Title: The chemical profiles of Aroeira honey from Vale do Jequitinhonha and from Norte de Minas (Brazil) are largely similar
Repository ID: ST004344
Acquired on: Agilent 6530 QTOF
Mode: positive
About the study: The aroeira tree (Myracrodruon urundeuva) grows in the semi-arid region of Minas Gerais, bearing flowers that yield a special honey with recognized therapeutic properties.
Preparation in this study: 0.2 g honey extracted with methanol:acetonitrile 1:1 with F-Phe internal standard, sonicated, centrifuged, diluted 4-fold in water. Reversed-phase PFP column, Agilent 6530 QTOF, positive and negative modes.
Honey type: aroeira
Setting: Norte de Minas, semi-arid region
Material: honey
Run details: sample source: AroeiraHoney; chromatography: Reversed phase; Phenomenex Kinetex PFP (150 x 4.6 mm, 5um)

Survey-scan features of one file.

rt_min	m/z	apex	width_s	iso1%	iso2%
10.65	266.992	1.4e3	4	-	-
10.65	475.324	1.1e3	4	-	-
10.66	407.129	1.7e3	7	-	-
10.66	146.057	1.6e3	5	-	-
10.66	460.272	1.5e3	5	-	-
10.66	119.082	1.3e3	8	-	-
10.66	280.095	1.2e3	4	-	-
10.66	473.825	1.1e3	22	-	-
10.67	386.145	2.5e3	4	-	-
10.67	517.224	2.3e3	5	40	-
10.67	137.961	1.3e3	15	-	-
10.67	308.087	1.1e3	5	-	-
10.67	327.139	2.4e3	5	-	-
10.69	379.097	3.9e3	5	-	-
10.69	179.140	2.6e3	31	-	-
10.69	261.118	1.5e3	8	-	-
10.69	127.071	1.2e3	26	-	-
10.70	383.120	2.2e3	3	-	-
10.70	292.984	1.5e3	6	-	-
10.70	289.121	1.4e3	4	-	-
10.70	273.092	1.2e3	11	-	-
10.70	126.964	1.1e3	3	-	-
10.71	263.087	2.5e3	5	-	-
10.71	255.083	1.3e3	3	-	-
10.71	159.080	1.3e3	19	-	-
10.71	296.148	1.1e3	5	-	-
10.72	207.029	5.5e3	5	-	-
10.72	161.056	3.5e3	5	-	-
10.72	109.008	2.6e3	3	-	-
10.72	386.149	2.6e3	4	-	-
10.72	547.194	2.1e3	8	-	-
10.72	318.156	2.0e3	8	-	-
10.72	627.172	1.8e3	3	-	-
10.72	123.097	1.7e3	3	-	-
10.72	221.089	1.5e3	4	-	-
10.72	564.357	1.3e3	4	-	-
10.72	211.023	1.2e3	8	-	-
10.72	421.148	1.1e3	2	-	-
10.72	151.072	5.3e3	4	-	-
10.72	281.030	4.9e3	5	-	-
10.72	265.052	4.4e3	4	26	-
10.72	179.067	3.1e3	5	-	-
10.72	453.080	2.4e3	3	-	-
10.72	134.068	2.3e3	5	-	-
10.72	108.052	1.8e3	4	-	-
10.72	345.186	1.5e3	2	-	-
10.72	118.037	1.5e3	5	-	-
10.72	547.329	1.4e3	4	-	-
10.72	239.048	1.3e3	3	-	-
10.72	107.045	1.3e3	5	-	-
10.72	120.053	1.3e3	4	-	-
10.72	447.071	1.3e3	4	-	-
10.72	415.088	1.3e3	3	-	-
10.72	416.123	1.2e3	3	-	-
10.72	136.046	1.1e3	4	-	-
10.72	221.008	1.1e3	4	-	-
10.73	105.066	3.6e3	15	-	-
10.73	135.076	2.7e3	5	-	-
10.73	119.045	2.1e3	5	-	-
10.73	123.078	2.0e3	6	-	-
10.73	351.134	1.7e3	6	33	-
10.73	391.124	1.3e3	5	-	-
10.73	333.004	1.3e3	5	-	-
10.73	103.051	1.2e3	10	-	-
10.73	250.998	1.2e3	3	-	-
10.73	191.051	1.1e3	4	-	-
10.74	148.072	2.4e3	5	-	-
10.74	281.092	1.6e3	8	-	-
10.74	311.100	1.2e3	6	-	-
10.74	313.172	1.2e3	19	-	-
10.74	147.075	1.2e3	6	-	-
10.74	535.232	1.1e3	5	-	-
10.75	371.163	3.6e3	9	-	-
10.75	285.120	3.1e3	22	-	-
10.75	165.050	3.0e3	9	-	-
10.76	189.061	2.5e3	5	-	-
10.76	167.029	1.2e3	8	-	-
10.77	158.056	3.8e3	5	-	-
10.77	176.067	3.1e3	5	-	-
10.77	373.179	2.6e3	6	-	-
10.77	265.099	2.0e3	4	-	-
10.77	401.165	1.6e3	3	-	-
10.77	127.035	1.5e3	13	-	-
10.77	245.074	1.5e3	10	-	-
10.77	365.181	1.4e3	4	-	-
10.77	309.125	1.1e3	11	-	-
10.78	118.061	4.8e3	5	-	-
10.78	371.122	2.2e3	5	-	-
10.78	260.019	1.3e3	4	-	-
10.78	198.046	1.2e3	3	-	-
10.78	223.089	2.6e3	7	-	-
10.78	346.124	1.9e3	6	-	-
10.78	198.050	1.5e3	5	-	-
10.78	214.015	1.5e3	4	-	-
10.78	273.178	1.4e3	10	-	-
10.79	204.977	1.2e3	11	-	-
10.79	531.195	1.1e3	4	-	-
10.80	321.126	1.1e3	9	-	-
10.80	250.083	1.1e3	7	-	-
10.81	109.065	2.1e3	7	-	-
